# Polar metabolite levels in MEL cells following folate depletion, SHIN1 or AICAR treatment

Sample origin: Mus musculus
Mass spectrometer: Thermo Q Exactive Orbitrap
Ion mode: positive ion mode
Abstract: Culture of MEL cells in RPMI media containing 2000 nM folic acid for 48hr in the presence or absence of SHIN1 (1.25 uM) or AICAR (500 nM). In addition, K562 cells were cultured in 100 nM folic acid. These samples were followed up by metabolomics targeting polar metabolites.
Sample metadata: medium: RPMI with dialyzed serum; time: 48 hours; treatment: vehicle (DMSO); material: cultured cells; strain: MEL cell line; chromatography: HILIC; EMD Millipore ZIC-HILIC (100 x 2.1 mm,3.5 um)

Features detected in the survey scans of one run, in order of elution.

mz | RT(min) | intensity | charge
303.070 | 2.70 | 2.3e5 | -
287.124 | 2.70 | 2.1e5 | -
401.070 | 2.73 | 7.6e5 | 1
760.618 | 2.73 | 5.5e5 | -
315.015 | 2.73 | 5.4e5 | -
332.109 | 2.73 | 4.6e5 | -
317.013 | 2.73 | 3.7e5 | -
754.573 | 2.73 | 3.2e5 | -
703.547 | 2.73 | 3.0e5 | -
177.040 | 2.73 | 2.6e5 | -
234.157 | 2.73 | 2.5e5 | -
89.060 | 2.75 | 5.8e5 | -
268.104 | 2.75 | 4.2e5 | -
254.187 | 2.75 | 4.0e5 | -
129.066 | 2.75 | 3.4e5 | -
257.063 | 2.75 | 3.2e5 | -
719.544 | 2.75 | 3.0e5 | -
346.311 | 2.75 | 3.0e5 | -
284.124 | 2.75 | 2.2e5 | -
341.109 | 2.75 | 2.1e5 | -
231.048 | 2.77 | 1.3e6 | -
87.052 | 2.77 | 8.4e5 | -
200.080 | 2.77 | 3.5e5 | -
217.119 | 2.77 | 3.4e5 | -
284.331 | 2.77 | 2.4e5 | -
153.066 | 2.80 | 1.3e6 | -
171.071 | 2.80 | 1.1e6 | -
121.040 | 2.80 | 7.3e5 | -
776.644 | 2.80 | 3.7e5 | -
251.064 | 2.80 | 3.6e5 | -
338.109 | 2.80 | 3.4e5 | -
279.059 | 2.80 | 3.0e5 | -
171.136 | 2.80 | 2.9e5 | -
315.072 | 2.80 | 2.8e5 | -
359.042 | 2.80 | 2.6e5 | -
251.124 | 2.80 | 2.5e5 | -
282.059 | 2.80 | 2.4e5 | -
157.097 | 2.82 | 2.0e6 | -
191.055 | 2.82 | 1.9e6 | -
228.087 | 2.82 | 1.9e6 | -
